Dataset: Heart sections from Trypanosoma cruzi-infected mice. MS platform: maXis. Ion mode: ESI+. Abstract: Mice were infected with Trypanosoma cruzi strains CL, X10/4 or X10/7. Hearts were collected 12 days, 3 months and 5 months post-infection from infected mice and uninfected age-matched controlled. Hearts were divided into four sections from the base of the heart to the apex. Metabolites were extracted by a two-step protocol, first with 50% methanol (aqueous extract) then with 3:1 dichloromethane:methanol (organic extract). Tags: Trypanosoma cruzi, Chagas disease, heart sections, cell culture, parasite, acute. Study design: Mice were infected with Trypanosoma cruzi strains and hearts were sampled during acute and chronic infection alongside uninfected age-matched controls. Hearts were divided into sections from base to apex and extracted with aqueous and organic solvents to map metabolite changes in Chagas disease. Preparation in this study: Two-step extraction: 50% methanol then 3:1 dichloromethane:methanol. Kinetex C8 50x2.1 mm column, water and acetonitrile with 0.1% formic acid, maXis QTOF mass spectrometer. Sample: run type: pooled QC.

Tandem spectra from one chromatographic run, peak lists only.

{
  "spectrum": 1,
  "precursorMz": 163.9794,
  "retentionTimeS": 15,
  "x": [85.0289,102.0919,103.0414,103.1015,104.0408,105.0426,162.1098],
  "int": [20,51,100,24,25,54,27]
}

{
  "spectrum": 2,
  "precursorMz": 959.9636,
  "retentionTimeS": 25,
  "x": [105.1128,132.0764,137.0465,154.0600,159.0290,169.9870,174.8965,175.0031,175.1242,177.0339,180.9109,182.9063,185.9607,187.9525,201.9346,226.0235,291.0713,296.0695,300.8726,307.0451,309.0430,318.9980,332.9562,399.9226,408.0005,420.8324,453.9412,463.9728,478.7424,479.9560,481.9681,549.8427,651.1167,745.1253,759.1548,959.9630],
  "int": [16,28,37,14,80,44,29,16,14,17,18,14,56,15,54,15,49,20,23,53,26,16,51,17,16,15,14,16,14,16,14,14,15,15,15,100]
}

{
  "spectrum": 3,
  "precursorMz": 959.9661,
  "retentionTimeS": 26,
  "x": [97.0183,104.1099,130.0564,136.0636,137.0476,138.0491,148.0067,159.0240,169.9848,175.0051,177.0287,180.9051,185.9613,187.9526,196.8748,200.9269,291.0737,307.0460,321.9142,327.9148,332.9699,333.9577,401.9101,436.9221,438.0680,454.0564,491.8987,585.9254,613.1756,615.6570,635.1555,666.7537,733.0341,734.7454,957.9901,959.9675],
  "int": [17,28,18,40,47,20,26,23,61,52,26,24,79,21,30,19,38,90,17,32,33,19,17,25,17,22,26,18,17,17,46,17,20,17,46,100]
}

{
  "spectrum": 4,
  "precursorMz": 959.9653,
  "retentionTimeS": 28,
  "x": [136.0677,137.0471,142.9477,153.0605,159.0294,169.9863,177.0014,177.0322,178.0491,179.0539,180.9076,181.0130,184.0830,185.9604,201.9311,208.0987,215.9873,231.0387,246.9320,254.9291,307.0419,308.0512,354.8857,400.0334,506.1036,613.1573,635.1508,636.1337,637.1158,713.9688,743.0120,790.4642,825.9749,869.7467,957.9806,959.9581],
  "int": [24,100,17,16,58,58,15,24,16,18,17,15,17,55,31,18,15,29,15,15,63,18,15,15,17,16,24,20,23,15,18,19,19,21,20,54]
}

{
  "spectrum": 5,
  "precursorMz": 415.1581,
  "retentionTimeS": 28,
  "x": [84.0458,110.0349,119.0352,123.0547,130.0494,137.0466,138.0541,159.0289,169.9883,194.9195,220.9973,229.0249,236.9468,291.0691,293.1912],
  "int": [15,2,3,2,7,100,3,13,3,2,2,2,3,4,2]
}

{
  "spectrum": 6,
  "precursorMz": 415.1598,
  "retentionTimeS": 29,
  "x": [84.0450,84.0835,102.0550,110.0353,119.0349,130.0501,132.0786,137.0474,138.0462,159.0269,172.9459,199.9883,208.9734,209.9814,291.0724,313.0679],
  "int": [14,4,3,5,4,11,6,100,4,12,2,2,3,4,4,2]
}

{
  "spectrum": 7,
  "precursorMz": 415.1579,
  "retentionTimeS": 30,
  "x": [82.0424,83.0516,84.0449,84.0821,86.0950,90.0591,119.0383,126.0265,130.0503,131.0516,137.0465,138.0466,147.0807,159.0273,170.9679,208.9768,217.0415,223.0052,223.9702,254.0187,270.0702,291.0734,302.0574],
  "int": [3,2,14,7,5,2,3,4,14,3,100,3,4,9,3,2,3,2,3,2,3,8,3]
}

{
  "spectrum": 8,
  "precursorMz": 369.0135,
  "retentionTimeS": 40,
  "x": [110.0362,119.0342,119.0523,137.0467,138.0488,190.9846,192.9814,208.9780,226.9880,236.9731],
  "int": [4,5,2,100,7,4,26,11,3,3]
}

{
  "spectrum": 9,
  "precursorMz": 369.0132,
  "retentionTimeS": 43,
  "x": [90.9486,110.0317,120.0798,137.0469,138.0487,181.9686,183.9781,188.9258,192.9822,193.9805,208.9773,210.9917,226.9862,239.0112],
  "int": [3,4,3,100,4,6,2,2,21,2,14,5,3,2]
}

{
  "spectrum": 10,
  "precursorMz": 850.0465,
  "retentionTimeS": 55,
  "x": [99.0362,137.0481,148.1144,182.9706,183.9570,185.9506,235.9790,244.9309,245.9425,252.0040,254.9700,256.9678,292.9226,299.9218,315.9414,317.9548,319.9340,337.9384,357.9608,359.9390,383.9501,429.9488,431.9495,432.9866,452.9349,472.9680,523.9645,541.1371,563.9698,583.9728,625.8027,655.9731,675.9781,676.9922,808.0030,809.0016],
  "int": [6,13,6,8,6,6,6,8,20,7,7,6,6,6,7,6,5,10,7,7,5,5,7,6,7,6,6,6,8,6,6,10,28,7,100,16]
}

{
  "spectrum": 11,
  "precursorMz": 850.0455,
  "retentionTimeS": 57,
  "x": [101.9072,137.0396,154.9804,155.9821,175.9920,189.9489,193.9951,216.9539,236.9653,243.9402,245.9434,246.9198,248.9182,254.9658,274.9152,299.9302,300.2802,318.9210,346.8931,366.9896,379.9645,408.1225,431.9464,431.9690,436.9540,460.9883,471.9650,483.9863,543.9541,559.0601,584.9791,605.9904,655.9872,675.9801,808.0004,809.0011],
  "int": [4,5,5,4,16,5,4,4,7,6,11,6,10,9,4,7,4,4,4,4,4,4,5,5,4,4,7,4,6,5,6,5,6,12,100,12]
}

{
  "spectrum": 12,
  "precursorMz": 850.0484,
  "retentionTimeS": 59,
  "x": [111.9782,137.0469,143.9831,148.0435,175.9870,182.9701,185.9539,210.9189,235.9779,236.9712,243.9393,245.9298,246.9244,247.9301,297.9310,299.9277,317.9365,319.9379,321.9184,339.9543,359.9498,365.9153,411.9398,444.9929,499.9014,543.9564,544.9706,563.9789,636.0012,655.9662,675.9878,693.9833,808.0041,809.0071,820.4868,850.0442],
  "int": [4,10,5,5,10,8,4,5,4,4,8,5,9,9,4,8,11,11,5,6,5,5,5,5,5,5,4,14,4,6,20,5,100,27,6,12]
}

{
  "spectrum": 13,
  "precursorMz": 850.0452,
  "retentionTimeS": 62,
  "x": [119.0096,137.0476,161.0303,175.9932,182.9685,234.9707,236.9616,245.9364,247.9340,289.9444,296.9441,299.9370,301.0739,317.9424,319.9391,348.9763,372.9886,449.9704,451.9544,452.9536,541.9684,543.9562,544.9380,563.9716,583.9746,605.3042,655.9329,675.9780,694.0045,702.0502,702.1865,710.8355,807.9429,808.0049,809.0019,850.0523],
  "int": [6,4,3,6,6,4,9,26,6,4,4,6,3,7,10,5,3,3,5,4,5,8,4,7,5,5,3,17,4,4,3,4,9,100,8,14]
}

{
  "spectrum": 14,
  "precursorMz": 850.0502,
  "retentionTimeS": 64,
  "x": [144.9821,152.0594,154.9960,173.9941,175.9874,185.9489,227.9259,237.9757,245.9367,246.9352,248.9133,250.9180,256.9681,266.9255,272.9734,299.9246,317.9327,318.9334,320.9250,339.9262,359.9576,371.8904,388.9791,411.9348,451.9474,471.9583,519.7113,563.9668,615.3455,675.9699,676.9907,685.6284,689.5629,808.0037,809.0010,850.0463],
  "int": [6,6,8,7,5,8,6,7,23,7,9,7,6,11,6,6,6,6,5,5,7,6,6,9,7,8,5,12,6,21,9,6,7,100,21,21]
}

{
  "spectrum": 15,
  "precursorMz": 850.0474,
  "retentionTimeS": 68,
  "x": [129.9881,137.0464,152.9988,175.9885,182.9651,185.9578,234.9680,235.9774,245.9401,246.9246,248.8412,248.9245,249.9052,252.9924,254.9694,266.9262,280.2430,299.9333,317.9422,319.9388,337.9509,339.9448,359.9382,360.9402,412.9318,431.9380,451.9555,563.9724,585.0032,589.3831,655.9645,675.9843,694.0095,808.0005,808.9899,850.0497],
  "int": [6,7,5,8,5,10,7,5,27,7,6,15,9,6,8,13,5,8,6,10,5,9,7,11,7,9,10,8,5,5,9,10,11,100,12,9]
}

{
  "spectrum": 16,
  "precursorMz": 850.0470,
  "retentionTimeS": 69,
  "x": [95.0134,98.0017,155.9860,175.9900,182.9692,185.9476,220.9670,230.9272,232.9220,243.9407,244.9269,245.9367,246.9174,247.9323,261.9712,299.9222,319.9423,339.9391,368.9796,411.9377,431.9515,458.3255,471.9612,534.0499,543.9663,563.9601,635.9772,675.9774,693.9792,695.9929,808.0005,808.0803,808.3826,809.0136,810.0122,850.0371],
  "int": [5,4,8,8,4,10,5,6,6,7,5,14,8,4,6,4,6,6,5,4,4,4,5,4,9,10,5,10,5,5,100,5,5,15,4,6]
}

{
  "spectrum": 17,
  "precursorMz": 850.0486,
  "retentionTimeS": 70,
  "x": [114.0557,129.9855,142.0213,160.9967,173.9983,175.9819,197.9502,245.9401,246.9203,247.9239,248.9204,250.9106,264.9345,266.9225,272.9433,275.9604,299.9286,308.9922,317.9453,319.9344,337.9530,339.9394,351.1693,355.9453,408.9785,451.9543,523.9557,543.9711,561.9746,563.9747,594.8621,655.9752,675.9813,807.9971,809.0001,810.0209],
  "int": [4,5,5,4,10,5,4,20,4,5,7,5,7,4,6,4,15,6,5,12,4,6,4,4,4,5,8,11,4,9,4,8,23,100,20,6]
}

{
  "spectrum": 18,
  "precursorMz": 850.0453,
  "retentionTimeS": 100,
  "x": [175.9978,210.9231,212.9170,232.9647,234.9595,243.9170,244.9550,245.9373,248.8968,248.9185,254.9735,299.9280,317.9409,319.9311,339.9427,368.9822,388.9863,416.9306,431.9521,439.9947,482.1045,500.9951,524.0416,543.7713,543.9692,563.9800,655.9508,675.9810,695.9837,727.6987,807.9991,808.0884,808.9996,810.0492,837.4656,850.0509],
  "int": [11,6,6,10,6,8,8,47,7,13,15,14,20,12,7,8,10,7,15,8,7,12,6,7,10,19,7,40,8,11,100,7,50,9,8,13]
}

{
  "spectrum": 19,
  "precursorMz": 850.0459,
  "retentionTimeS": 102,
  "x": [92.0332,101.9960,152.9961,175.9873,201.9649,210.9179,222.9380,222.9664,231.0778,232.9312,243.9461,245.9378,246.9173,247.9340,299.9261,300.9616,318.9279,319.9313,348.9690,386.7856,411.9309,431.9515,451.9518,452.9068,461.7484,465.9352,536.2717,600.9742,635.9548,637.2238,675.9786,676.9933,808.0032,809.0025,838.8007,850.0427],
  "int": [4,4,4,10,5,5,4,7,5,5,5,15,9,4,9,5,4,7,4,5,7,11,9,4,4,4,5,5,6,4,11,5,100,13,6,7]
}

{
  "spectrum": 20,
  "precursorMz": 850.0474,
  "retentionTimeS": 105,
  "x": [81.0449,95.0105,135.9006,155.0513,175.9952,218.0001,230.9292,236.9601,245.9418,246.9307,248.9252,252.8964,256.9657,263.9454,266.9306,288.0010,299.9298,315.8760,315.9443,319.9322,343.9933,355.9518,359.9275,391.9414,411.9415,431.9539,432.9516,442.0266,543.9527,584.9749,675.9822,699.0631,807.9969,809.0050,838.8099,850.0513],
  "int": [4,7,5,4,6,5,6,11,24,6,5,4,6,8,5,8,8,7,8,5,5,5,4,5,7,6,5,6,9,5,22,5,100,10,4,8]
}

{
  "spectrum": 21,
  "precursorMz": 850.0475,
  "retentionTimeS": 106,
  "x": [176.9915,183.9490,212.9122,227.9301,228.9399,234.9630,243.9370,245.9395,246.9228,248.9265,266.9353,291.9209,299.9291,304.9307,315.9401,319.9363,320.9148,337.9404,339.9452,357.9350,359.9446,371.4422,391.9297,411.9568,429.9578,440.3827,449.9696,453.9665,543.9693,561.7496,563.9704,655.9603,675.9816,807.9995,809.0040,850.0430],
  "int": [4,5,4,6,5,12,4,20,4,8,7,4,15,4,4,10,5,5,5,4,10,4,6,6,5,6,4,4,5,5,7,10,16,100,20,7]
}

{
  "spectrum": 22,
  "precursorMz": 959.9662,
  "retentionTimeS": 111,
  "x": [161.9766,207.9416,232.9193,242.9118,270.9276,272.9164,280.1823,321.9196,340.9260,350.3558,358.9364,383.9635,388.1196,415.9734,453.9458,508.7859,513.9242,520.8121,524.4178,533.7075,568.8083,582.3119,599.9380,619.1412,677.9888,709.7870,713.9679,750.6874,751.7479,790.1674,798.8520,825.9575,844.0062,874.4982,957.9967,959.9692],
  "int": [14,7,6,13,9,14,17,16,9,14,17,10,8,14,12,11,8,14,11,15,19,14,11,6,18,7,27,5,8,15,14,22,17,14,100,33]
}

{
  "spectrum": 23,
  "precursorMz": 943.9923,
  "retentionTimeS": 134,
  "x": [184.9506,425.9693,498.9813,506.9362,523.6866,526.7119,561.5932,584.7350,815.5266,943.9921],
  "int": [10,7,15,12,12,13,20,6,6,100]
}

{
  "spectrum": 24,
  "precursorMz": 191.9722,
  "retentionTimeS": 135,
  "x": [90.9498,91.9556,100.9447,100.9690,102.9741,105.9635,107.0483,107.9497,108.9661,116.9658,118.9462,120.9576,122.0277,122.0727,122.9777,123.9610,128.9380,129.9643,135.0473,135.0951,136.9532,144.9442,154.9631,164.9858,168.0535,174.9805,178.9224],
  "int": [100,10,12,13,15,14,10,10,27,28,25,11,16,10,13,10,7,8,27,6,20,17,13,34,16,13,8]
}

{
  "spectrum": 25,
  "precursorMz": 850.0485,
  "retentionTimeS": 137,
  "x": [84.0836,104.1100,132.0855,149.9493,154.9916,173.9894,175.9903,178.0550,183.9560,185.9420,245.9359,252.0684,261.9604,263.9549,275.8830,299.9246,319.9246,330.9781,338.2352,359.9547,369.0631,436.9506,448.8809,471.9723,543.9606,563.9674,564.9727,626.8821,675.9707,676.0901,693.9847,696.0076,808.0023,808.0896,809.0151,850.0467],
  "int": [7,5,5,5,6,8,12,5,6,7,16,5,6,5,5,9,11,5,6,11,5,5,5,7,8,7,7,6,12,5,8,6,100,6,14,11]
}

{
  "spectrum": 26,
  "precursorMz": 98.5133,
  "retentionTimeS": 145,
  "x": [86.0089,86.9957,88.9514,90.9488,91.1242,96.0104],
  "int": [22,25,11,63,21,100]
}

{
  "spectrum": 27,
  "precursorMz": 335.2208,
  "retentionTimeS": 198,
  "x": [79.0566,81.0374,81.0699,82.0439,91.0540,93.0705,95.0861,105.0729,108.0578,116.0719,117.0732,119.0872,121.0655,121.1072,129.0708,131.0491,133.0648,137.0321,143.0877,145.0623,147.0791,161.1017,161.1354,161.9835,166.0809,198.9938,203.1153,211.0760,223.0546,233.1517,265.0901,289.2829,294.2493,297.0688,333.1590,335.2180],
  "int": [13,16,35,26,19,25,18,41,15,16,28,18,46,18,37,19,16,17,16,16,13,18,14,17,14,13,16,15,16,14,14,14,21,15,18,100]
}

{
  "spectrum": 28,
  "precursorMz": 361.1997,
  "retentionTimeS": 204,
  "x": [74.9783,77.0382,79.0523,81.0698,83.0474,86.0949,92.0587,93.0708,105.0706,107.0863,109.1049,113.9641,117.0701,119.0621,119.0856,121.0628,123.0428,129.0717,131.0055,133.0661,134.0721,141.0800,143.0850,147.0419,147.0819,149.0986,166.0969,175.1497,193.1357,196.9591,203.0345,271.1700,293.2084,299.1406,359.2201,361.2010],
  "int": [20,15,31,20,13,14,17,43,26,24,30,15,21,20,23,13,15,22,14,14,22,14,20,16,18,26,23,14,18,15,15,21,22,14,33,100]
}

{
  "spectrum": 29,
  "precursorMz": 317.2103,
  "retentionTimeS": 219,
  "x": [79.0526,84.0830,85.0293,86.0987,93.0740,98.1045,105.0600,109.0639,109.1049,127.0530,130.0752,146.9941,147.0786,161.0977,170.0742,173.0974,191.0081,192.9908,196.1109,208.8843,210.0726,229.0939,231.9368,233.1180,245.2091,272.8732,274.0091,295.0177,315.1425,315.3424,317.2087],
  "int": [10,13,9,9,12,10,11,13,9,5,11,15,11,11,6,9,11,12,9,7,14,10,10,11,7,11,10,8,10,9,100]
}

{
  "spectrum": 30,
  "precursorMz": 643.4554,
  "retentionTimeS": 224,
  "x": [86.0966,119.0860,134.9882,138.9904,141.0014,145.1017,146.1006,148.9886,171.0327,173.1223,174.9975,177.0154,177.1308,184.0725,200.0276,204.1089,211.0121,213.0361,271.0928,306.1634,317.2084,318.2248,320.2620,344.9184,345.2054,349.1472,349.2375,350.1494,350.2387,353.1778,367.1608,368.1608,390.8289,606.9775,624.3761,641.3673],
  "int": [3,3,2,5,6,2,3,5,3,3,3,2,3,11,3,3,3,3,4,3,17,4,4,3,4,11,100,6,14,3,16,3,3,3,5,4]
}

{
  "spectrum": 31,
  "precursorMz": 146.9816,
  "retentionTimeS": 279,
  "x": [100.9480,121.9688,122.9685,123.9637,133.9603,146.9785],
  "int": [11,15,3,100,10,5]
}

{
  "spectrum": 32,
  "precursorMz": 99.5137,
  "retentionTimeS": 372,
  "x": [87.0079,93.5065,94.5100,97.0097],
  "int": [56,42,50,100]
}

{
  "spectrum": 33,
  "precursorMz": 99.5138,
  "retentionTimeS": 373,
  "x": [87.0041,88.0048,92.9470,96.0111,97.0118,98.0086],
  "int": [21,30,19,24,100,65]
}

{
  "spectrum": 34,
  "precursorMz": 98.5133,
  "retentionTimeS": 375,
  "x": [74.9988,77.9995,84.0058,86.0114,86.9530,87.0061,88.0089,90.9485,92.9467,95.0144,95.9570,96.0092,97.0112],
  "int": [9,10,10,15,13,100,14,54,13,11,11,94,89]
}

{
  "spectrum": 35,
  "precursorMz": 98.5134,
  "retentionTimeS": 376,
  "x": [74.9980,78.0554,81.9622,84.0044,86.0073,87.0055,87.0774,88.0049,89.0040,90.9477,93.0089,94.0077,96.0114,97.0089],
  "int": [7,5,2,24,8,100,3,8,9,43,17,18,61,7]
}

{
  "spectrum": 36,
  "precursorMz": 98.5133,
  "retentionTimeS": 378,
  "x": [77.9991,84.0044,87.0059,88.0059,88.9568,90.9486,95.9689,96.0104,97.0113],
  "int": [10,58,95,12,13,55,9,100,11]
}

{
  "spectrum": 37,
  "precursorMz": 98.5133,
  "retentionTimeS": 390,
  "x": [74.9405,78.0050,87.0038,90.9474,92.9485,94.9940,96.0108],
  "int": [13,5,87,28,11,8,100]
}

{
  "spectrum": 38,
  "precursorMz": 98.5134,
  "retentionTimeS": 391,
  "x": [78.0013,84.9964,86.0079,87.0064,88.9519,90.9493,91.9483,96.0116],
  "int": [17,24,31,100,18,68,10,57]
}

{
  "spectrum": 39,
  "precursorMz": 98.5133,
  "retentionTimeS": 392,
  "x": [74.9991,75.9994,83.9968,84.0698,87.0057,88.9571,90.9486,92.9490,95.0043,96.0098],
  "int": [9,9,9,9,100,10,48,12,11,76]
}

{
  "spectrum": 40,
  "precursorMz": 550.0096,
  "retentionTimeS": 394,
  "x": [74.9344,84.9612,90.9490,94.9947,95.0118,113.9631,114.0375,115.9612,133.9723,151.9834,153.9849,166.9520,169.9938,173.0094,218.9403,220.9652,230.9243,232.9222,245.0158,245.9432,246.9251,247.9321,250.9159,258.1542,321.9291,323.8207,328.2414,356.8606,357.9573,358.8295,386.8026,391.9278,403.9523,517.9973,526.9892,545.9580],
  "int": [24,14,54,14,14,13,13,61,100,22,14,23,14,18,13,13,13,20,15,25,55,24,13,15,28,16,15,16,16,27,15,17,14,26,17,19]
}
